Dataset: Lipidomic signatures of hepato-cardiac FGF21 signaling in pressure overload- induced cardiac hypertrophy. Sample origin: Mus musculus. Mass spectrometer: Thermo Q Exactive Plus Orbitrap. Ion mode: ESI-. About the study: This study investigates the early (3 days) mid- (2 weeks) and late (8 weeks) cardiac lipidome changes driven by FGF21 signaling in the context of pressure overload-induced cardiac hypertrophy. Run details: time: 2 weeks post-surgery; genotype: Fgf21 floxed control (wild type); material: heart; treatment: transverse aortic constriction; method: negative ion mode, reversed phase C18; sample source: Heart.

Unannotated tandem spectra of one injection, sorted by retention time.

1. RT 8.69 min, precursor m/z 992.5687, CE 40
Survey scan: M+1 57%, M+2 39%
strong (>30%): 115.9193
medium (5-30%): 99.9242 158.9743
weak (<5%): 116.9268

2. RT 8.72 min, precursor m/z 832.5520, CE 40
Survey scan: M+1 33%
strong (>30%): 78.9575 98.9477 283.2431 327.2342 832.5566
medium (5-30%): 73.9275 77.1059 213.0459 371.8738 522.3187

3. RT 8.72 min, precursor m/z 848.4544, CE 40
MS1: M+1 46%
strong (>30%): 78.9575 196.8936 848.4441
medium (5-30%): 99.9244 115.9196 141.9592 179.8913 239.2390 788.4186 830.4490

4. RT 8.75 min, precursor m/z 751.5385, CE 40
strong (>30%): 78.9576 329.2488 330.2531 331.2561 751.5441
medium (5-30%): 85.9199 332.2593

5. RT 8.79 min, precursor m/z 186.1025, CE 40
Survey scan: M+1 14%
strong (>30%): 186.1028
medium (5-30%): 99.9243 116.9938 125.0958 142.8970 145.0761 170.0716
weak (<5%): 120.8597 158.8916 172.8725

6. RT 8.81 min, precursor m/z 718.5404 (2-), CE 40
strong (>30%): 255.2331 718.5413

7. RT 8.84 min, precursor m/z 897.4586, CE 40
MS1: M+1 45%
strong (>30%): 78.9575 539.2087
medium (5-30%): 155.9016 187.8927 246.2035 493.1995 495.2225 511.2120 565.2236 805.4509

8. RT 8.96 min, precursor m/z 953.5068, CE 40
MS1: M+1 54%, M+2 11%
strong (>30%): 90.9222 90.9320 91.9300 149.9357 193.9260
medium (5-30%): 89.9245 93.9454 107.9251 109.9405 192.9277

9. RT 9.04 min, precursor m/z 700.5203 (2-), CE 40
strong (>30%): 279.2325 280.2361 281.2396 700.5213
medium (5-30%): 140.0103 255.2334 256.2366 437.2870
weak (<5%): 420.2776 438.2881

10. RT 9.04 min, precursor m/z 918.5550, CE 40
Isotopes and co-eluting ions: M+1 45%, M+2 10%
strong (>30%): 115.9193
medium (5-30%): 158.9744
weak (<5%): 116.9267

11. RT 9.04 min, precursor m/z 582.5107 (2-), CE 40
strong (>30%): 237.2222 536.5085
medium (5-30%): 103.8175 155.9596 193.6815 242.7628 280.2647 535.4929 847.4209 1108.2004

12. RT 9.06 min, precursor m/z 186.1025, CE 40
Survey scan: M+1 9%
strong (>30%): 186.1028
medium (5-30%): 116.9941 142.8966 145.0761 158.8924 170.0713
weak (<5%): 60.9033 174.0766

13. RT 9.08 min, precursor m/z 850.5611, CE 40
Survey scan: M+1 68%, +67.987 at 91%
strong (>30%): 78.9577 283.2646 329.2492 790.5549 850.5699
medium (5-30%): 59.0381 248.9000 576.4771 781.3304

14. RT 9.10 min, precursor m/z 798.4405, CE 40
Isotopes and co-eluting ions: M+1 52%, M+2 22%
strong (>30%): 78.9574 196.8944 279.2329 738.4023 798.4479
medium (5-30%): 99.9244 179.8911 239.2375 528.6815 780.4464

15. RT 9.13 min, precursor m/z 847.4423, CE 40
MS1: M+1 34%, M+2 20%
strong (>30%): 78.9575 539.2065 755.4350
medium (5-30%): 150.9294 374.2026 493.2031 495.2162 511.2105

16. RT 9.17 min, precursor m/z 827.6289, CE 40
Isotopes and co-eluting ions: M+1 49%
strong (>30%): 78.9575 767.6118
medium (5-30%): 168.0420
weak (<5%): 199.8907 217.9790 645.3657

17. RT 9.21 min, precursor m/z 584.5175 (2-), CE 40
strong (>30%): 538.5118
medium (5-30%): 99.4542 191.4540 210.3873 233.0810 281.2677 297.1366 434.3620

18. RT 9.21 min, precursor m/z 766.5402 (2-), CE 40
strong (>30%): 255.2331 305.2497 331.2640 766.5400
medium (5-30%): 114.3030 131.5674 140.5348 279.2344 281.2476 895.6489

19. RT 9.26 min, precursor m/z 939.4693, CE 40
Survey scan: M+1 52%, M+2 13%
strong (>30%): 78.9575 583.2367
medium (5-30%): 196.0384 270.9683 283.2653 328.1651 539.2458 555.2412 627.2054 847.4594

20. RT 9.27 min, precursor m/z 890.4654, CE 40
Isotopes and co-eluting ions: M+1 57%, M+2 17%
strong (>30%): 78.9575 99.9245 196.8940 283.2638 890.4632
medium (5-30%): 115.9193 152.9946 179.8913 546.2309 830.4233

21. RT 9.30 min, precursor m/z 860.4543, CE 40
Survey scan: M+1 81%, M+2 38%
strong (>30%): 78.9575 196.8943 860.4567
medium (5-30%): 99.9241 115.9194 179.8919 389.2447 516.2141 684.2786 842.4604

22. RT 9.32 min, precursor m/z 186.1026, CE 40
strong (>30%): 186.1028
medium (5-30%): 116.9943 170.0714
weak (<5%): 113.9827 141.9347 146.8905

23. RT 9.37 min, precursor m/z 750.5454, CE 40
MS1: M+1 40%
strong (>30%): 303.2336 329.2487 750.5363
medium (5-30%): 78.9576 132.9709 140.0107 296.2980 302.7324 438.3014 443.1104

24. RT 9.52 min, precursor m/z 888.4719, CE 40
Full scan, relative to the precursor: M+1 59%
strong (>30%): 78.9574 97.9298 177.8967 194.8994 283.2649 888.4725
medium (5-30%): 152.9951 544.2402 828.4249 870.4609

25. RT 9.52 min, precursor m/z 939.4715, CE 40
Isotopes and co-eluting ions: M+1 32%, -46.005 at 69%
strong (>30%): 78.9575 583.2346
medium (5-30%): 140.0109 196.0378 283.2641 284.2662 480.3093 539.2468 627.2036 847.4589

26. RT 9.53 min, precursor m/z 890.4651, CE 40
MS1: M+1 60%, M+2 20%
strong (>30%): 78.9575 99.9243 179.8914 196.8942 283.2646 890.4636
medium (5-30%): 115.9193 152.9948 546.2294 872.4562

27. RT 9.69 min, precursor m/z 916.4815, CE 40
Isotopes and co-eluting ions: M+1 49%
strong (>30%): 70.0648 78.9576 99.9240 179.8914 309.2798 916.4830
medium (5-30%): 196.8952 251.0856 607.1176 638.6255

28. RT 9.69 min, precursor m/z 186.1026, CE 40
strong (>30%): 186.1028
medium (5-30%): 99.9241 145.0762 158.8919 170.0715
weak (<5%): 92.9943 136.9118

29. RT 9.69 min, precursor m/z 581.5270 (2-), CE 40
strong (>30%): 99.2771 159.0391 178.9772 215.4668 226.3797 246.7451 282.4744 341.9065 377.7870 535.5207

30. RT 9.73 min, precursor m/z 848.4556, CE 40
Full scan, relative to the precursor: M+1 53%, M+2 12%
strong (>30%): 61.9868 78.9575 196.8941 848.4608
medium (5-30%): 99.9241 114.9478 179.8918 268.9776 687.6216 788.4084

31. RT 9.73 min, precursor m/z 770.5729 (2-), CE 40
strong (>30%): 279.2327 283.2640 770.5725
weak (<5%): 168.0420 508.3399

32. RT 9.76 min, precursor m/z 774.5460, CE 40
strong (>30%): 355.2652 774.5486
medium (5-30%): 78.9574 329.2465

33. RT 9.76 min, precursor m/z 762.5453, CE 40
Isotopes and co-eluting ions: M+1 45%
strong (>30%): 78.9575 327.2337 329.2491 762.5479
medium (5-30%): 59.0121 255.2341 279.8047 283.2423 452.3187 708.0242

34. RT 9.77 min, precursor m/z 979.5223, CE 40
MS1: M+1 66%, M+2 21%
strong (>30%): 90.9221 90.9318 91.9299 149.9356 193.9257
medium (5-30%): 89.9240 107.9250 109.9405 192.9275 723.9890

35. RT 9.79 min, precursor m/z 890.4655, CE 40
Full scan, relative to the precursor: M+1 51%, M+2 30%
strong (>30%): 78.9574 196.8944 283.2639 890.4658
medium (5-30%): 99.9244 152.9949 179.8906 546.2282 721.5460 872.4532

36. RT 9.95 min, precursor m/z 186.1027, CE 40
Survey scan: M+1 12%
strong (>30%): 186.1028
medium (5-30%): 142.8970 145.0758 170.0716
weak (<5%): 70.0594 97.9297 99.9245 163.2139 166.9918 177.9948

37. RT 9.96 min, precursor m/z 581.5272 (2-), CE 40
strong (>30%): 109.7180 180.9137 283.8666 290.6266 557.0417 697.2554

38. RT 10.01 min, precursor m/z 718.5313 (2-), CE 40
strong (>30%): 255.2335 256.2364 281.2484 282.2517 283.2553 718.5316
medium (5-30%): 140.0103 253.2166 254.2218 257.2395

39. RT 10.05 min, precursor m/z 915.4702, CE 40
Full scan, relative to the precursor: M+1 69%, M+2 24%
strong (>30%): 78.9575 583.2347
medium (5-30%): 196.0376 283.2648 288.9762 537.2268 539.2441 555.2370 603.2063 823.4534

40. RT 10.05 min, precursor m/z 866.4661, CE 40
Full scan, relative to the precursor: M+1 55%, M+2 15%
strong (>30%): 78.9575 179.8913 196.8943 283.2636 866.4644
medium (5-30%): 99.9242 115.9193 546.2282 806.4244 848.4594

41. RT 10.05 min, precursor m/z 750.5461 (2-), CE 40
strong (>30%): 301.2169 305.2477 750.5452
medium (5-30%): 140.0104 462.3011 466.3283
weak (<5%): 330.2521 357.0370 381.0724 911.7452

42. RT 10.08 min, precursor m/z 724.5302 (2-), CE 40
strong (>30%): 277.2171 279.2340 305.2483 724.5302
medium (5-30%): 101.0578 242.0286 434.8182 466.3704 736.2344

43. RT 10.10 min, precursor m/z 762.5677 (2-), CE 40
strong (>30%): 255.2332 702.5464
medium (5-30%): 329.2493 450.2984
weak (<5%): 239.2388 303.2329 464.3161

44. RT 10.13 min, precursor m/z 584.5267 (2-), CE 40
strong (>30%): 538.5217
medium (5-30%): 86.3840 103.0601 110.0979 115.0685 236.8760 237.2233 280.2649 390.8609 417.3051

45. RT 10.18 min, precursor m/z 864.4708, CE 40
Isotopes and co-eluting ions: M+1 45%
strong (>30%): 78.9575 194.8997 283.2645 864.4732
medium (5-30%): 97.9300 152.9948 177.8968 544.2307 804.5872 846.4636

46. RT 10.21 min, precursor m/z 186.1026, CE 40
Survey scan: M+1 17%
strong (>30%): 186.1029
medium (5-30%): 142.8969 145.0759 170.0716
weak (<5%): 116.9945 125.0968 133.8498

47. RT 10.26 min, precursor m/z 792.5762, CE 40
strong (>30%): 283.2642 329.2492
medium (5-30%): 78.9575 140.0107 255.2332 303.2327 309.2803 480.3099
weak (<5%): 269.2491 732.5605

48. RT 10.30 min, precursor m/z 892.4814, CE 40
strong (>30%): 78.9575 196.8943 297.2799 327.2333 832.5920 892.4822
medium (5-30%): 99.9243 115.9194 179.8911 283.2663

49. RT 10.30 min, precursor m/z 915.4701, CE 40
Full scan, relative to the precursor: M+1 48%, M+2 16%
strong (>30%): 78.9575 583.2332
medium (5-30%): 196.0381 283.2649 288.9758 481.3146 539.2458 555.2355 603.2015 823.4608

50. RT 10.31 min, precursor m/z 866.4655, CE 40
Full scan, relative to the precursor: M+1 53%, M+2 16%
strong (>30%): 78.9575 99.9243 196.8944 283.2641 866.4666
medium (5-30%): 115.9192 152.9946 179.8913 806.4220 848.4541

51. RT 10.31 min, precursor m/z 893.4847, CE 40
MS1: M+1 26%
strong (>30%): 78.9576 893.4789
medium (5-30%): 99.9245 179.8916 196.8947 297.2805 327.2335 328.2375 833.5937 875.4780

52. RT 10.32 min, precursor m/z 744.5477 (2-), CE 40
strong (>30%): 281.2488 282.2524 308.2689 744.5468
medium (5-30%): 140.0102 255.2335 256.2371 283.2551 307.2645 309.2713

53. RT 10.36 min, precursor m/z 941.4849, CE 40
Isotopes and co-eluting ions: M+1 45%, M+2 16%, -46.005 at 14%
strong (>30%): 78.9575 583.2328
medium (5-30%): 140.0100 152.0101 155.9014 196.0371 284.2679 539.2438 629.2220 849.4798

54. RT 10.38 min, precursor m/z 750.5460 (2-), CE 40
strong (>30%): 331.2648 750.5466
medium (5-30%): 303.2345 305.2476 329.2503 418.2715 436.2827
weak (<5%): 532.2052 636.6578 659.4665

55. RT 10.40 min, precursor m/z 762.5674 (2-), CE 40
strong (>30%): 255.2332 702.5458
medium (5-30%): 329.2479 464.3168
weak (<5%): 303.2327 446.3113 655.4421 830.1552 1103.3855 1199.6121

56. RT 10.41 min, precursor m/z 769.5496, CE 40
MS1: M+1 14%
strong (>30%): 283.2640 284.2695 285.2692 303.2334 304.2356 305.2404 769.5533
medium (5-30%): 78.9577 156.8076 482.3091

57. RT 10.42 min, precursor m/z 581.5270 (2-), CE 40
strong (>30%): 96.6011 160.8651 258.8043 297.2916 299.7199 396.9930 497.9480 535.5198 789.1131

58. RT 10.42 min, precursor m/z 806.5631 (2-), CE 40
strong (>30%): 297.2804 298.2830 746.5671 806.5651
medium (5-30%): 281.2490 282.2516 299.2868 327.2334 328.2371 329.2410

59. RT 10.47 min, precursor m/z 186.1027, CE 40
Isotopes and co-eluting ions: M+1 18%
strong (>30%): 186.1028
medium (5-30%): 145.0761 170.0712
weak (<5%): 70.0609 92.9942 97.9296 99.9245 116.9940 142.8965 166.9923

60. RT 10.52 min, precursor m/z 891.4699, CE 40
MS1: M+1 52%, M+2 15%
strong (>30%): 78.9575 583.2340
medium (5-30%): 196.0372 270.9679 539.2423 555.2326 579.2058 799.4600
weak (<5%): 155.9025 194.0210

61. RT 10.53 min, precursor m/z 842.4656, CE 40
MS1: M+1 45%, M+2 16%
strong (>30%): 78.9575 196.8940 279.2323 283.2645 842.4678
medium (5-30%): 99.9244 114.9479 115.9191 179.8910 782.4244

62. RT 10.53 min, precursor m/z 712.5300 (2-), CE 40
strong (>30%): 279.2326 712.5309
medium (5-30%): 450.2976
weak (<5%): 140.0106

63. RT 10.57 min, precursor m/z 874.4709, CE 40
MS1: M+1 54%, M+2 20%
strong (>30%): 78.9575 99.9243 196.8944 874.4715
medium (5-30%): 115.9192 179.8917 267.2698 530.2347 814.4230 856.4653

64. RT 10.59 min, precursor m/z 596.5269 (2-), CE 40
strong (>30%): 550.5192
medium (5-30%): 100.4964 109.3114 117.3494 148.4771 173.2518 302.7656 364.5766 473.6272 492.0133

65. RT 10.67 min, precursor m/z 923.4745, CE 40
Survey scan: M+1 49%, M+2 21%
strong (>30%): 78.9575 539.2413 567.2371
medium (5-30%): 140.0110 464.3126 465.3189 521.2339 523.2458 831.4608

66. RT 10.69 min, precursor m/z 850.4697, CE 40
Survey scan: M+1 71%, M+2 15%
strong (>30%): 78.9576 99.9242 196.8940 850.4734
medium (5-30%): 114.9479 179.8910 180.8998 375.2324 790.4271 832.4677

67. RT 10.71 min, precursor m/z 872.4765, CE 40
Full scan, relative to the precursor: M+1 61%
strong (>30%): 78.9575 177.8965 194.9000 872.4844
medium (5-30%): 97.9298 113.9247 267.2701 528.2380 812.4297 854.4604

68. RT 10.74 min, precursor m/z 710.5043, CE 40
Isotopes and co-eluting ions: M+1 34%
strong (>30%): 115.9194
medium (5-30%): 57.0724 158.9746 472.9749

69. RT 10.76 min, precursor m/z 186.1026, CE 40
strong (>30%): 186.1026
medium (5-30%): 142.8964 158.8929 170.0716
weak (<5%): 99.9235 116.9949 125.0951

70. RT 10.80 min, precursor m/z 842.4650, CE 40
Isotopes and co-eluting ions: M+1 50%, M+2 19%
strong (>30%): 78.9575 196.8943 283.2652 842.4644
medium (5-30%): 99.9242 115.9191 179.8912 279.2322 327.2332 782.4239

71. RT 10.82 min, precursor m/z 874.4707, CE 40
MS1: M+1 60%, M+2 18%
strong (>30%): 78.9575 99.9243 179.8913 196.8942 874.4705
medium (5-30%): 115.9193 267.2694 530.2340 814.4272 856.4633

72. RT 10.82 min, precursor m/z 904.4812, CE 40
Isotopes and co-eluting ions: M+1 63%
strong (>30%): 78.9574 99.9244 196.8944 904.4836
medium (5-30%): 115.9193 179.8917 297.2794 560.2465 844.4232 886.4666

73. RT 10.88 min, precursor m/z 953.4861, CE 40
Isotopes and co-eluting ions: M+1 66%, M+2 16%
strong (>30%): 78.9575 597.2518
medium (5-30%): 152.0108 196.0380 297.2784 551.2382 553.2592 569.2549 627.2011 861.4761

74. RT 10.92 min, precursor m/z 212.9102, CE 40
strong (>30%): 118.9228
medium (5-30%): 116.9943 144.9893 164.9958 173.0015 192.9900 212.9102
weak (<5%): 68.9940 112.9841 172.9859

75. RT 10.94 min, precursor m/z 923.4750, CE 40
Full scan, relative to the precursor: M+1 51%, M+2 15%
strong (>30%): 78.9575 539.2410 567.2377
medium (5-30%): 170.8886 187.8923 464.3161 519.2204 521.2277 523.2480 831.4661

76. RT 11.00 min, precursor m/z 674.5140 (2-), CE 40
strong (>30%): 255.2330 674.5151
weak (<5%): 436.2837

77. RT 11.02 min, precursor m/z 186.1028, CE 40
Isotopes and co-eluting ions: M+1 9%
strong (>30%): 186.1029
medium (5-30%): 99.9244 115.9193 145.0759 170.0714
weak (<5%): 92.9941 116.9941 127.8877 158.8923 166.9915

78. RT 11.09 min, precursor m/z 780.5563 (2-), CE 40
strong (>30%): 297.2795 303.2324 780.5579
medium (5-30%): 281.2505 494.3278 730.5864
weak (<5%): 140.0100 255.2340 259.2440 1473.3937

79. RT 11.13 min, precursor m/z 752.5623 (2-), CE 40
strong (>30%): 331.2645 752.5601
medium (5-30%): 140.0103 438.2987
weak (<5%): 303.2305 304.2367 377.2482 420.2872

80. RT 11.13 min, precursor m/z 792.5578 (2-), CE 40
strong (>30%): 255.2329 283.2641 329.2487 732.5823 792.5563
medium (5-30%): 256.2365 281.2479 282.2507 480.3088 731.5843

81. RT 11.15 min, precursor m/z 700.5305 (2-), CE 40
strong (>30%): 255.2330 281.2482 700.5316
medium (5-30%): 140.0106 462.3002
weak (<5%): 436.2859 444.2880

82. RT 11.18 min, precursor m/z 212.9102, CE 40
strong (>30%): 118.9228
medium (5-30%): 68.9941 192.9900 212.9106
weak (<5%): 112.9842 116.9943 144.9894 164.9960

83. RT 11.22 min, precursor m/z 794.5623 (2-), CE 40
strong (>30%): 330.2524 794.5649
medium (5-30%): 140.0100 283.2641 284.2675 285.2668 329.2495 331.2563
weak (<5%): 333.2800 335.2955

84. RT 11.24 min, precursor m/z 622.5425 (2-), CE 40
strong (>30%): 322.3137 576.5366
medium (5-30%): 219.4321 255.2214 279.2716 333.9529 375.4917 434.7583 658.9162 741.2615

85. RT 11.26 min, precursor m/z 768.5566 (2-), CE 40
strong (>30%): 283.2639 305.2484 768.5560
medium (5-30%): 140.0103 279.2320
weak (<5%): 196.0371 281.2465 304.2340 309.2805 480.3078

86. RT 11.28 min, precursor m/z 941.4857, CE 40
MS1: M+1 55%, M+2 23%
strong (>30%): 78.9575 583.2332
medium (5-30%): 196.0374 283.2653 288.9757 481.3121 539.2425 555.2396 629.2185 849.4736

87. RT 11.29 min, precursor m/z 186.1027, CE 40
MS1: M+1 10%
strong (>30%): 186.1029
medium (5-30%): 99.9242 115.9193 170.0715
weak (<5%): 116.9945 131.9904 142.8968 145.0758 158.8921 166.9932

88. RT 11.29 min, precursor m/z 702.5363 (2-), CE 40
strong (>30%): 255.2331 256.2361 281.2481 282.2516 702.5376
medium (5-30%): 140.0099 257.2403 283.2546 1101.8584 1181.1273

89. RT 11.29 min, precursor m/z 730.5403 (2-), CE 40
strong (>30%): 255.2331 269.2488 281.2481 295.2634 730.5424
medium (5-30%): 140.0105 1311.1796
weak (<5%): 115.9195 196.0389 564.9070

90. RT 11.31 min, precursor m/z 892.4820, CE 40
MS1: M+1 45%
strong (>30%): 78.9575 99.9243 179.8914 196.8937 283.2639 892.4861
medium (5-30%): 115.9193 141.9589 546.2281 874.4759

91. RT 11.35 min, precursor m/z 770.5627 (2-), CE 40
strong (>30%): 284.2671 305.2482 306.2520 770.5636
medium (5-30%): 140.0103 279.2333 283.2639 285.2708 307.2545
weak (<5%): 282.7520

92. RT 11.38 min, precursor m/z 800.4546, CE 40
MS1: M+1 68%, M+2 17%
strong (>30%): 78.9575 196.8941 281.2493 740.4160 800.4525
medium (5-30%): 99.9244 115.9194 141.9591 255.2322 327.2336

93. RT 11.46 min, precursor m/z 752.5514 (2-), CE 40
strong (>30%): 303.2326 304.2358 752.5533
medium (5-30%): 140.0100 305.2394 331.2643 465.3163
weak (<5%): 196.0369 464.3123 466.3185

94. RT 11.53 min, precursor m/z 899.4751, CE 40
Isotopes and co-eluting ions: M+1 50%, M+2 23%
strong (>30%): 78.9575 567.2387
medium (5-30%): 139.9069 155.9013 187.8919 464.3131 521.2354 523.2480 539.2438 807.4668

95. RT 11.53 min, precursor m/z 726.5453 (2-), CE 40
strong (>30%): 281.2483 726.5460
medium (5-30%): 279.2323 462.3009
weak (<5%): 196.0372

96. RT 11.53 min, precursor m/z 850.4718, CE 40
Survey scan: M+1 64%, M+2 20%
strong (>30%): 78.9575 179.8914 196.8941 850.4696
medium (5-30%): 99.9244 115.9195 267.2694 403.2634 790.4300 832.4648

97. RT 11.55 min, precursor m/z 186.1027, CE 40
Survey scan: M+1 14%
strong (>30%): 186.1029
medium (5-30%): 115.9192 170.0715
weak (<5%): 92.9946 97.9299 99.9244 116.9941 142.8970 145.0756 158.8923

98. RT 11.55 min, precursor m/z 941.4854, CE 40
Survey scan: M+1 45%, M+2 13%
strong (>30%): 78.9575 583.2359
medium (5-30%): 196.0377 243.8928 258.8340 283.2651 539.2469 738.8877 825.2969 849.4748

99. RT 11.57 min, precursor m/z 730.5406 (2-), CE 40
strong (>30%): 267.2327 269.2478 281.2483 730.5408
medium (5-30%): 204.2207 253.2171 255.2345 269.0805 283.2649 1410.1061

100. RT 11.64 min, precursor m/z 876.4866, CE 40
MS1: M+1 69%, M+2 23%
strong (>30%): 78.9575 99.9243 116.9270 179.8912 196.8939 876.4835
medium (5-30%): 117.9270 141.9588 816.4348 858.4808
